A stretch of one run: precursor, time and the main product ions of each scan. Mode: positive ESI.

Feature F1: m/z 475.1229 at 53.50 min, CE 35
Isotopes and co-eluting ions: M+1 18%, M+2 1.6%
271.1282, 999;
272.1245, 964

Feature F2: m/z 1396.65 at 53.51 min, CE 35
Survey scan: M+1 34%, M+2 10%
693.4607, 99;
941.4722, 146;
957.8004, 98;
1014.6202, 138;
1171.5748, 147;
1204.5017, 229;
1258.8246, 273;
1266.8251, 589;
1285.6387, 653;
1309.9727, 43;
1313.7219, 133;
1331.8145, 125;
1352.8530, 252;
1371.4797, 413;
1374.3129, 999;
1378.5420, 400

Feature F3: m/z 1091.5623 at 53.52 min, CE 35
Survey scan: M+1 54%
713.4039, 103;
741.5500, 231;
779.4655, 269;
870.0347, 349;
912.1144, 195;
929.4500, 999;
1023.7382, 336;
1073.9265, 235

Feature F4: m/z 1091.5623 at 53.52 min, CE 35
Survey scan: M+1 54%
551.5728, 614;
748.3457, 999;
783.8011, 653;
830.1979, 243;
830.9347, 316;
847.5038, 107;
851.2289, 505;
888.9247, 850;
917.8597, 595;
927.3881, 585;
949.9790, 874;
968.4619, 203;
990.6760, 565;
994.6072, 701;
1049.9022, 855;
1062.7096, 816

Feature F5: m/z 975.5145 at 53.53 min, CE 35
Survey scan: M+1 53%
323.9919, 122;
440.3366, 143;
442.9207, 241;
455.1199, 159;
474.4076, 168;
542.7449, 269;
562.5956, 173;
615.1696, 535;
616.7300, 207;
633.1334, 477;
742.3669, 177;
772.4567, 181;
814.0856, 149;
838.9748, 999;
843.4484, 164;
886.7192, 240;
905.4236, 121;
911.2725, 190;
923.0025, 704;
946.5002, 311;
953.3986, 327;
959.7104, 212

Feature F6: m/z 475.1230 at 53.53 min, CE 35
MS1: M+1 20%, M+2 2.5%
271.1198, 999;
272.0923, 426

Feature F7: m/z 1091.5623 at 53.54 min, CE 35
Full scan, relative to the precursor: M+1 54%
474.2693, 318;
514.5037, 240;
577.3125, 140;
775.0054, 333;
849.6863, 691;
865.0176, 410;
876.0334, 115;
881.5842, 710;
890.0018, 299;
893.9784, 572;
917.6288, 552;
919.5529, 168;
922.2454, 104;
945.0520, 642;
1028.2764, 198;
1035.7671, 999;
1075.2202, 515

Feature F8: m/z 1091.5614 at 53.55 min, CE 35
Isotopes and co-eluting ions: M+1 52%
434.2462, 77;
528.8615, 81;
573.1205, 39;
618.4960, 29;
629.9226, 46;
634.2476, 248;
670.4481, 97;
768.4178, 306;
887.3481, 230;
978.8501, 272;
993.7307, 193;
1003.3801, 149;
1012.1377, 121;
1051.2009, 216;
1051.8435, 94;
1061.4595, 121;
1073.3506, 204;
1076.3528, 999

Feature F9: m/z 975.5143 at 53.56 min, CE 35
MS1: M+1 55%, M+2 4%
291.0496, 228;
440.4200, 589;
457.3572, 180;
458.1142, 232;
577.4346, 381;
598.3218, 293;
632.3915, 223;
634.3228, 203;
642.2953, 418;
650.9792, 396;
732.6381, 210;
813.9844, 999;
843.3847, 462;
889.6266, 541;
901.7425, 444;
917.0025, 541;
923.7916, 205;
928.8798, 292;
935.8957, 180;
945.8276, 382;
954.2742, 461;
958.2391, 283

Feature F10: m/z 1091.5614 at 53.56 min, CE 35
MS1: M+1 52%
438.6621, 80;
524.4620, 173;
553.6521, 70;
697.3451, 194;
742.6228, 173;
771.8275, 341;
791.5925, 206;
810.4945, 287;
889.1786, 449;
892.5624, 99;
895.2838, 256;
914.6361, 537;
917.5464, 664;
994.2253, 644;
995.1812, 652;
995.8191, 83;
1022.1724, 999;
1036.4836, 484;
1041.0436, 248;
1044.0459, 716;
1049.5693, 160;
1075.7483, 390

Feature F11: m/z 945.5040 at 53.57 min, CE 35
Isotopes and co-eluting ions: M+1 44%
403.4221, 353;
439.2683, 381;
457.2939, 384;
544.1899, 270;
595.8761, 440;
597.3432, 636;
614.9137, 308;
615.6223, 512;
670.5283, 229;
755.6974, 456;
799.3696, 234;
806.2537, 373;
860.3288, 517;
862.5261, 224;
868.6777, 243;
869.9417, 595;
880.3762, 227;
884.3289, 754;
901.1946, 999;
901.8077, 907;
906.6240, 304;
930.0024, 226

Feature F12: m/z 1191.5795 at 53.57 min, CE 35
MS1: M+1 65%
686.2558, 176;
702.5566, 156;
816.4039, 28;
912.5787, 68;
938.9482, 173;
1060.9346, 562;
1116.0857, 331;
1147.0968, 506;
1153.6256, 42;
1162.1650, 570;
1163.1052, 31;
1169.1835, 999

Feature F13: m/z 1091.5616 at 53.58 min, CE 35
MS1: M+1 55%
359.2604, 72;
397.2288, 129;
442.3274, 230;
564.3011, 79;
582.4121, 220;
668.7325, 97;
727.2178, 73;
736.8096, 72;
767.6127, 104;
866.4965, 147;
869.5760, 86;
888.9742, 67;
893.7433, 409;
895.1343, 138;
900.6505, 436;
942.9818, 155;
953.4689, 313;
969.0299, 63;
974.7321, 999;
1011.8044, 205;
1036.4421, 638;
1075.2800, 159

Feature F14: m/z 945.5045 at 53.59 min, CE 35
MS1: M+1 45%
421.4375, 412;
439.3142, 245;
457.3929, 240;
576.3149, 146;
581.5120, 139;
597.3649, 280;
615.1528, 412;
622.6301, 122;
625.1332, 112;
716.9667, 112;
731.4142, 212;
750.1996, 283;
785.8150, 220;
795.9058, 287;
832.7601, 125;
863.0318, 145;
868.7220, 261;
869.8207, 328;
901.4774, 999;
902.6265, 286;
906.3070, 876;
912.0011, 193

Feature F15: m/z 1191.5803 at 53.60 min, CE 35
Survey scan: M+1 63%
413.6581, 125;
485.1844, 325;
661.3076, 214;
801.5782, 130;
930.8405, 708;
1097.0569, 999

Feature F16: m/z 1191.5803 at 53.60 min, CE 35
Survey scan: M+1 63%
713.4241, 265;
754.4349, 130;
834.8615, 918;
898.6223, 166;
937.9148, 234;
980.5048, 69;
1027.2107, 999;
1068.7275, 620;
1076.3646, 275;
1126.6306, 946;
1134.5542, 137;
1142.8801, 481;
1145.5627, 350;
1156.2145, 143;
1156.8171, 522;
1158.5508, 382;
1159.9001, 805;
1161.8958, 103

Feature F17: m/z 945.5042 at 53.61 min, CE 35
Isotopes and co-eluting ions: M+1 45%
342.2751, 158;
421.4600, 193;
433.0734, 140;
470.9346, 161;
570.3922, 185;
578.4033, 194;
609.7675, 127;
615.4591, 336;
633.3033, 145;
841.9257, 410;
859.3922, 542;
862.8057, 235;
868.0446, 293;
868.9502, 288;
869.6424, 122;
879.7087, 127;
896.3536, 242;
901.8040, 515;
906.6309, 999;
911.3710, 245;
930.1725, 281;
933.8325, 156

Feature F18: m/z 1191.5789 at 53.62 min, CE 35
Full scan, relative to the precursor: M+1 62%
413.4727, 246;
484.0432, 208;
804.0118, 474;
880.5970, 479;
912.8958, 297;
929.0787, 999;
975.7885, 365;
982.0819, 464;
988.5974, 322;
996.5010, 297;
999.9235, 79;
1043.6461, 150;
1073.1610, 471;
1078.0002, 111;
1079.5485, 57;
1082.8218, 567;
1088.5760, 413;
1089.3254, 163;
1125.8090, 270

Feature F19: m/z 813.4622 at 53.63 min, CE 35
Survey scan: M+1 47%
347.6661, 72;
420.1561, 317;
421.2462, 303;
423.4880, 108;
439.4207, 924;
440.8357, 75;
457.2166, 999;
486.2393, 214;
529.3367, 104;
579.4614, 213;
597.2935, 538;
615.3292, 984;
622.2921, 153;
633.0754, 293;
651.0579, 92;
664.1140, 164;
682.6312, 205;
699.4470, 180;
777.9972, 279;
791.6204, 83;
794.4406, 135;
795.2368, 162

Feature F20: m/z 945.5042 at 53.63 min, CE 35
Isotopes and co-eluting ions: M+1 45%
421.0960, 193;
422.2999, 81;
437.4875, 187;
439.4500, 109;
440.2433, 168;
443.2760, 152;
457.0734, 173;
457.8763, 170;
572.0724, 386;
580.0898, 349;
588.8490, 246;
597.3657, 599;
616.3301, 999;
700.4364, 586;
711.8312, 75;
748.7151, 189;
866.8990, 275;
879.6651, 69;
910.0988, 489;
935.3167, 421

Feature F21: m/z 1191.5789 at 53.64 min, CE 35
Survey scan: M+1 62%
383.2222, 202;
435.1518, 92;
492.0433, 288;
516.2227, 536;
566.1702, 324;
656.4856, 139;
679.7379, 347;
818.5310, 451;
820.1863, 63;
884.6809, 513;
928.3054, 349;
971.8745, 92;
980.5728, 113;
981.5986, 92;
992.6091, 790;
998.0360, 370;
1130.4924, 999;
1146.7675, 250;
1172.4146, 286;
1178.7651, 490

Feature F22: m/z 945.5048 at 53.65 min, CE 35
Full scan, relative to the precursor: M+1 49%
381.3134, 200;
438.8725, 258;
442.4713, 361;
446.4752, 338;
458.4869, 444;
518.5779, 265;
537.6786, 202;
583.8955, 418;
597.0837, 290;
598.3007, 318;
616.2988, 776;
721.0093, 428;
757.3564, 337;
786.3690, 245;
819.4112, 883;
845.6462, 192;
864.7243, 301;
869.0023, 406;
902.1593, 999;
903.1885, 489;
906.8537, 443;
914.7857, 386

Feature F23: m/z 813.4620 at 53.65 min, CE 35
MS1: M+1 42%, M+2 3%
277.1004, 61;
351.2097, 91;
373.2712, 140;
403.4183, 86;
415.2000, 65;
421.3034, 162;
431.2835, 69;
439.1995, 459;
439.8172, 127;
446.3759, 47;
457.3334, 559;
567.1374, 49;
580.7621, 209;
594.2751, 121;
597.2589, 616;
615.2479, 999;
632.6534, 305;
633.3256, 570;
715.4977, 97;
748.6613, 51;
754.0958, 175;
795.8498, 253

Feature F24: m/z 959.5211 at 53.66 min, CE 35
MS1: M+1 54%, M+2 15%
459.1813, 319;
480.3430, 233;
506.5191, 476;
577.3285, 282;
610.3766, 217;
617.0110, 226;
626.3779, 493;
627.3066, 206;
674.1472, 290;
763.8338, 193;
799.2801, 389;
813.6463, 999;
819.3559, 404;
888.4069, 230;
890.6130, 784;
891.6585, 790;
901.5943, 519;
909.8946, 344;
914.3796, 200;
915.0571, 254;
921.6393, 430;
942.4167, 214

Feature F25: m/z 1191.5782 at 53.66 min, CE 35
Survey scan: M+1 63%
362.6508, 748;
439.2811, 94;
815.4951, 411;
830.5333, 367;
848.4285, 999;
980.4713, 465;
1100.9774, 596;
1174.7043, 591

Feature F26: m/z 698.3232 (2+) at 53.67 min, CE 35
263.7388, 179;
351.4220, 315;
424.9951, 235;
453.7480, 228;
484.0479, 214;
490.1710, 166;
506.1323, 285;
552.5955, 281;
580.3693, 187;
596.4268, 201;
638.5032, 249;
649.5736, 999;
656.7396, 433;
673.3502, 817;
680.4523, 280;
732.2427, 403;
769.5018, 719;
797.7263, 628;
808.7105, 166;
881.8176, 277;
909.0173, 559;
976.7789, 211

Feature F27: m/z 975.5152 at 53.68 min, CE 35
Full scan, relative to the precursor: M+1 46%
313.1510, 308;
439.7526, 320;
456.9325, 395;
480.5209, 362;
521.5951, 785;
555.1694, 347;
613.9023, 281;
660.5805, 674;
724.9501, 999;
771.2579, 833;
784.4320, 750;
795.4429, 467;
812.8591, 639;
861.6420, 310;
891.8514, 789;
901.3486, 433;
903.8586, 447;
917.7798, 454;
918.4183, 626;
935.1806, 411;
943.4205, 320;
944.0416, 467

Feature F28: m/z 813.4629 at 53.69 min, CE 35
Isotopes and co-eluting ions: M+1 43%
263.3182, 117;
271.3063, 100;
278.0839, 137;
365.0837, 31;
413.3984, 41;
421.2902, 154;
439.4955, 149;
457.3140, 897;
511.0971, 190;
579.4117, 58;
597.4343, 200;
614.8026, 116;
615.4491, 999;
631.5311, 107;
633.3499, 172;
649.5118, 30;
748.6894, 33;
797.5238, 106

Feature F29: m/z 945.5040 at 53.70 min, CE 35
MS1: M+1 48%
380.3968, 77;
422.4406, 40;
439.6812, 42;
458.3577, 194;
571.3298, 52;
572.4211, 30;
580.5372, 38;
589.0342, 56;
598.2701, 305;
612.2785, 264;
616.4118, 232;
633.5033, 95;
743.7625, 174;
787.2607, 68;
818.2514, 329;
819.2435, 40;
834.0040, 151;
858.7278, 55;
879.5101, 184;
901.5220, 193;
907.1284, 271;
927.1808, 999

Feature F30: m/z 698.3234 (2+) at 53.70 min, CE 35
241.2253, 275;
257.1664, 267;
343.8685, 280;
467.1246, 737;
489.8913, 326;
576.2726, 496;
579.3956, 335;
598.3948, 406;
640.8297, 237;
670.5329, 400;
679.1500, 737;
680.5125, 863;
685.3983, 999;
686.2099, 783;
714.2351, 465;
721.9789, 235;
779.9972, 869;
830.5069, 443;
833.6519, 267;
877.2518, 354;
898.0525, 243;
982.6494, 284

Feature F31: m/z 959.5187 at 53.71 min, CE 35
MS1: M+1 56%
429.6675, 319;
506.6501, 999;
599.3866, 197;
609.3471, 197;
615.4720, 243;
616.8192, 266;
621.1835, 203;
647.9859, 229;
659.2593, 463;
690.6788, 686;
691.4550, 302;
715.8861, 721;
743.4225, 324;
776.4265, 494;
808.5134, 606;
812.6761, 263;
819.5434, 301;
820.6446, 398;
872.5247, 426;
891.9039, 187;
906.3409, 162;
942.3753, 663

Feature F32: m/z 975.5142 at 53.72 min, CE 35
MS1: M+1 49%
399.3755, 39;
519.5840, 110;
575.2863, 89;
614.9169, 57;
615.5289, 79;
627.0699, 71;
707.8585, 119;
710.5743, 68;
742.5800, 305;
770.4553, 81;
787.1810, 156;
816.8162, 189;
839.0850, 68;
902.4173, 846;
905.9882, 214;
926.6159, 145;
937.1036, 59;
942.8602, 126;
950.3333, 160;
954.7446, 999;
957.2607, 71;
957.9599, 149

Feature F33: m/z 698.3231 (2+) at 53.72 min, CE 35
207.2724, 799;
311.3354, 379;
389.7834, 264;
396.8000, 329;
451.3777, 316;
467.3486, 566;
537.3392, 206;
567.3853, 246;
583.7026, 356;
595.6484, 331;
623.0025, 822;
643.9691, 795;
662.2835, 422;
677.9314, 785;
679.5486, 294;
683.8049, 407;
685.6946, 500;
765.9297, 699;
816.5709, 177;
831.1849, 411;
854.0291, 999;
978.2416, 343

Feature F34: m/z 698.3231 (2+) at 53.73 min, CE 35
219.1742, 142;
223.1194, 152;
272.8535, 99;
535.4731, 67;
598.2026, 272;
623.3845, 160;
630.7134, 409;
644.3286, 250;
671.5146, 71;
680.6820, 107;
766.7244, 79;
771.4351, 688;
815.7440, 999;
865.6655, 330;
866.4658, 88;
886.8960, 552;
924.9532, 543;
974.6077, 118;
975.4153, 126;
977.0430, 65;
1123.5308, 356;
1148.7906, 66

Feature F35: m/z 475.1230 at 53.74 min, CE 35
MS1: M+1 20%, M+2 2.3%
271.0722, 999

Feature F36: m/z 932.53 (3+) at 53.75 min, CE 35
822.5624, 154;
833.3597, 122;
855.5112, 185;
893.2979, 687;
894.5063, 140;
898.6874, 177;
982.7244, 203;
1007.6208, 134;
1147.6672, 134;
1177.6086, 415;
1282.9032, 516;
1872.8113, 115;
1901.4447, 842;
1940.6317, 135;
1950.8856, 131;
1954.6896, 169;
1957.4525, 422;
1970.5286, 248;
1972.2073, 164;
1977.3383, 270;
1993.8756, 609;
1999.8077, 999

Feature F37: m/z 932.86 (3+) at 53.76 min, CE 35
742.3023, 148;
765.8640, 150;
822.4833, 273;
851.0998, 223;
855.4527, 132;
893.3133, 918;
898.5320, 120;
1027.0024, 343;
1027.7094, 148;
1080.8218, 148;
1089.5079, 172;
1094.7124, 156;
1125.0835, 206;
1151.7915, 286;
1177.8687, 767;
1282.9923, 999;
1884.8450, 150;
1892.1741, 115;
1969.9353, 129;
1983.5626, 189;
1990.9027, 105;
1991.6624, 142

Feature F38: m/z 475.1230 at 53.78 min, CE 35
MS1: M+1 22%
271.1035, 999

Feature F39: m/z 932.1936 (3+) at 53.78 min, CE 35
822.3666, 153;
889.9731, 203;
893.2803, 559;
949.3532, 131;
982.6743, 150;
1027.1823, 350;
1080.8665, 140;
1089.7830, 135;
1124.6709, 153;
1177.6960, 196;
1282.9614, 419;
1960.3065, 187;
1973.7850, 169;
1976.6296, 262;
1979.8073, 231;
1980.6031, 186;
1985.6008, 752;
1987.8053, 999;
1991.5194, 291;
1994.0343, 126;
1995.2408, 257;
1997.6379, 298

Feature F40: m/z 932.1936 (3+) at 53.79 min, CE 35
893.0705, 95;
982.8637, 81;
1063.4572, 89;
1178.0142, 235;
1283.1595, 146;
1818.2501, 111;
1836.5162, 181;
1903.2448, 138;
1917.4323, 87;
1943.6139, 264;
1946.8917, 126;
1953.4376, 737;
1963.6526, 185;
1966.2009, 88;
1972.6990, 95;
1974.8534, 82;
1982.6819, 219;
1989.2683, 184;
1993.3372, 327;
1994.8376, 115;
1997.8995, 999;
1998.7382, 125

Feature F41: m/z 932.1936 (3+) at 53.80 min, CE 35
893.1850, 189;
944.9246, 123;
1871.2664, 148;
1890.0211, 238;
1902.7604, 90;
1924.0740, 122;
1936.3889, 205;
1937.5236, 499;
1942.1892, 164;
1946.3817, 264;
1958.4315, 153;
1962.8319, 328;
1972.1361, 636;
1973.3344, 999;
1974.1410, 98;
1978.9675, 124;
1980.6788, 166;
1983.9559, 286;
1992.9618, 309;
1994.3431, 330;
1995.1266, 572;
1998.9850, 352

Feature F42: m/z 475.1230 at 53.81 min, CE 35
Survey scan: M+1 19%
271.1262, 999

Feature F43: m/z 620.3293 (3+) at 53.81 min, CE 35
456.3489, 190;
506.4762, 423;
569.4433, 392;
577.4078, 364;
599.6850, 154;
608.4462, 999;
637.0792, 170;
641.7910, 260;
645.8883, 213;
668.4449, 133;
677.3153, 558;
728.8463, 123;
741.9018, 224;
786.4867, 125;
792.2105, 172;
833.9322, 129;
843.0764, 652;
843.7056, 193;
852.1433, 214;
1169.4495, 189;
1786.5497, 220;
1796.4738, 182

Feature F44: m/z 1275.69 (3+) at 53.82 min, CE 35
868.1532, 82;
1022.6592, 72;
1057.6837, 127;
1383.7155, 220;
1734.9305, 91;
1765.1033, 130;
1884.7462, 105;
1887.4169, 456;
1928.2092, 91;
1931.1307, 177;
1935.7322, 278;
1952.9110, 85;
1958.9645, 330;
1961.8270, 74;
1977.8004, 184;
1981.0077, 111;
1988.4799, 112;
1991.8895, 243;
1993.6824, 999;
1994.8475, 91;
1996.1913, 82;
1997.8787, 135

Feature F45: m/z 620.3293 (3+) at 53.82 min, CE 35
377.3489, 85;
506.3729, 410;
569.3881, 259;
570.2888, 84;
577.4360, 356;
608.5067, 999;
636.9811, 137;
642.1398, 197;
645.8688, 124;
677.2822, 372;
677.9389, 87;
690.5717, 82;
702.6260, 141;
714.4635, 119;
729.1035, 90;
755.3410, 134;
786.6594, 186;
792.3608, 140;
834.2882, 175;
843.0996, 505;
852.0322, 213;
1169.5220, 83

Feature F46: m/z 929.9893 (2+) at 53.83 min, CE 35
377.3467, 279;
506.3061, 714;
569.1384, 234;
577.4662, 747;
690.5991, 261;
819.5351, 508;
890.5975, 744;
912.2062, 353;
969.3018, 294;
970.3495, 236;
1003.5939, 262;
1040.7106, 407;
1104.8805, 499;
1169.5457, 482;
1264.5565, 235;
1282.5330, 591;
1290.6744, 999;
1291.7642, 274;
1335.6744, 314;
1353.5803, 668;
1354.6107, 413;
1482.8376, 244

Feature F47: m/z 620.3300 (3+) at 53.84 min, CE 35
506.4539, 270;
524.3152, 122;
562.5306, 193;
569.3387, 254;
577.2621, 250;
599.5599, 254;
608.4469, 999;
641.8381, 458;
645.9520, 381;
664.5907, 135;
677.3289, 253;
729.1224, 137;
777.7171, 257;
783.3504, 154;
792.3623, 181;
833.9372, 216;
843.0828, 632;
844.2038, 139;
852.0071, 441;
969.3784, 157;
1169.7993, 350;
1841.7489, 205

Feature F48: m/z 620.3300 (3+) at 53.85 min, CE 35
506.3753, 707;
562.2407, 210;
569.0007, 592;
569.6793, 203;
577.3474, 648;
602.1026, 220;
608.6506, 999;
627.9556, 226;
636.9136, 343;
641.8743, 586;
645.9183, 365;
677.2452, 327;
677.8867, 390;
742.2177, 235;
786.4496, 285;
792.4186, 404;
834.1332, 614;
842.9058, 277;
843.6314, 408;
852.3303, 358;
1169.4752, 280;
1779.6764, 207

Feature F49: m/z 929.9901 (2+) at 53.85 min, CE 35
506.3367, 553;
577.4492, 509;
690.5668, 306;
755.4294, 234;
819.6204, 593;
856.7037, 299;
890.4724, 517;
912.0335, 584;
913.5850, 207;
951.5447, 251;
969.5386, 291;
1003.5159, 383;
1022.3100, 179;
1040.4590, 176;
1104.6677, 464;
1169.3770, 404;
1282.1447, 243;
1282.7729, 278;
1290.6747, 742;
1335.6539, 229;
1353.5111, 999;
1482.7552, 307

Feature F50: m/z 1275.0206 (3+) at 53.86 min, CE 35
1842.0826, 133;
1860.2576, 81;
1898.7092, 87;
1910.3409, 89;
1927.1736, 132;
1933.5959, 161;
1938.9928, 176;
1944.2780, 93;
1949.9098, 379;
1953.6595, 159;
1963.6268, 331;
1970.2831, 364;
1974.1028, 68;
1975.2262, 208;
1979.2245, 999;
1982.1735, 113;
1982.8593, 68;
1989.5111, 254;
1991.6877, 129;
1992.7233, 414;
1994.0223, 461;
1996.5227, 169

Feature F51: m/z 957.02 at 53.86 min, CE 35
326.2672, 168;
329.6930, 90;
496.3904, 202;
557.3733, 67;
571.7616, 76;
702.5789, 63;
750.8104, 55;
842.9344, 114;
861.9589, 139;
868.3460, 340;
908.5226, 999;
909.2236, 104;
910.3502, 636;
919.3199, 959;
923.4399, 326;
953.9641, 111

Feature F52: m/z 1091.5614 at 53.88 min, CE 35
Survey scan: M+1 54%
652.7324, 70;
655.5317, 89;
668.2557, 139;
728.4028, 183;
730.0223, 170;
731.5962, 261;
732.6629, 360;
804.2405, 360;
952.3950, 457;
959.9570, 243;
1009.3143, 999;
1056.9316, 276;
1068.1573, 340;
1073.5168, 384

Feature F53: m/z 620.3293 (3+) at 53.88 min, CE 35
377.2922, 207;
456.2973, 204;
506.3326, 416;
562.4429, 141;
569.3232, 438;
577.4342, 513;
599.5864, 185;
608.5009, 999;
637.0362, 193;
641.8937, 301;
645.8217, 141;
677.2548, 735;
714.4089, 109;
741.8344, 255;
755.5175, 151;
786.7197, 168;
792.2896, 433;
792.9012, 111;
834.1296, 281;
843.0229, 514;
852.1646, 385;
1169.6561, 318

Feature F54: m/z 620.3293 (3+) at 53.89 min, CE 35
276.1320, 129;
377.2943, 206;
506.3637, 501;
569.4183, 589;
570.2428, 146;
577.4230, 362;
608.5345, 999;
637.0146, 220;
641.9423, 519;
677.4722, 857;
702.5950, 146;
741.9579, 177;
786.4599, 227;
787.1558, 199;
792.5047, 563;
795.6911, 187;
834.4646, 140;
843.2297, 614;
852.2438, 187;
1169.3807, 299;
1805.0325, 239;
1830.3890, 143

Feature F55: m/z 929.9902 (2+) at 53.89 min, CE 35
377.1265, 174;
506.4210, 274;
577.5535, 394;
690.5251, 179;
819.5369, 325;
880.7427, 154;
890.5276, 341;
891.7291, 164;
897.5829, 176;
912.1818, 267;
1003.7580, 358;
1169.5850, 184;
1233.7582, 176;
1264.4656, 162;
1282.6516, 456;
1290.7700, 219;
1291.9243, 256;
1335.5856, 204;
1353.6316, 999;
1354.6511, 328;
1482.6625, 245;
1799.5895, 226

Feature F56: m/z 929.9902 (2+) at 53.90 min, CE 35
377.2624, 191;
506.3889, 871;
577.5070, 586;
672.4351, 198;
690.4897, 565;
819.5919, 553;
890.5073, 667;
911.9042, 904;
951.5781, 338;
969.4094, 212;
1003.6677, 301;
1040.4431, 322;
1104.5878, 362;
1151.6432, 218;
1169.5089, 330;
1282.6266, 805;
1290.6561, 999;
1353.6066, 917;
1464.7789, 210;
1482.6722, 372;
1824.3020, 289;
1848.0232, 210

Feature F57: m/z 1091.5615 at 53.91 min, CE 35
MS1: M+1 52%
696.2325, 198;
735.4189, 312;
929.4261, 135;
966.8680, 127;
1019.4650, 321;
1043.0292, 999;
1061.0060, 104

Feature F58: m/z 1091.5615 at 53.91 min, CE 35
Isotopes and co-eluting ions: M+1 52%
443.5112, 88;
599.7913, 179;
601.3550, 277;
630.8044, 321;
675.5613, 216;
680.3614, 156;
847.4437, 444;
929.6632, 248;
934.4717, 185;
969.3253, 321;
1030.5691, 103;
1049.6667, 999

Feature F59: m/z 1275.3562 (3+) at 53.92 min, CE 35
1057.1229, 79;
1057.8163, 80;
1256.4735, 87;
1374.6536, 80;
1383.7666, 176;
1865.8630, 999;
1919.8087, 90;
1922.6202, 341;
1930.0125, 75;
1935.2985, 73;
1949.6588, 502;
1954.2850, 866;
1958.3326, 77;
1959.3118, 661;
1965.3212, 103;
1966.1077, 236;
1981.3182, 111;
1985.8674, 68;
1986.7213, 105;
1989.6482, 71;
1992.4977, 119;
1998.7579, 104

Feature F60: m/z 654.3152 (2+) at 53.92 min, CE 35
204.8258, 138;
439.2496, 168;
459.4190, 442;
463.2394, 181;
470.3817, 447;
475.1166, 140;
496.1155, 222;
522.1254, 294;
556.4510, 162;
566.8763, 396;
617.0888, 999;
619.1837, 117;
636.0936, 172;
636.6995, 868;
638.5738, 254;
674.5193, 530;
698.4090, 166;
826.5844, 272;
855.7053, 314;
859.7300, 698;
940.1077, 271;
1089.8259, 397

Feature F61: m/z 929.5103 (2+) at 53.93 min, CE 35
377.2851, 314;
506.4014, 868;
559.1317, 252;
569.2955, 313;
577.4854, 834;
819.5854, 741;
820.4180, 318;
856.5931, 356;
890.5566, 609;
911.9534, 407;
951.5858, 466;
1040.4022, 287;
1169.6134, 620;
1233.8596, 323;
1264.6580, 319;
1282.6598, 463;
1290.7291, 644;
1353.4756, 999;
1354.4934, 337;
1482.8190, 261;
1785.5948, 267;
1830.2535, 284

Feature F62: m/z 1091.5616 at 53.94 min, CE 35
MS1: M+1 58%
876.0219, 120;
878.3495, 153;
946.8708, 999;
962.4050, 83;
1046.0919, 381;
1050.6273, 919

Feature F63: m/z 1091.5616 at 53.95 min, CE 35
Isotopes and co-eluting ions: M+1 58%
310.9938, 518;
581.2510, 394;
606.9855, 325;
620.3004, 61;
727.8879, 316;
784.5427, 621;
864.1235, 369;
917.6324, 419;
983.6620, 999;
1030.5696, 218

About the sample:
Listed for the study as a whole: food metagenome, blank sample
MS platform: LTQ-FT (Thermo Fisher Scientific)
Sample: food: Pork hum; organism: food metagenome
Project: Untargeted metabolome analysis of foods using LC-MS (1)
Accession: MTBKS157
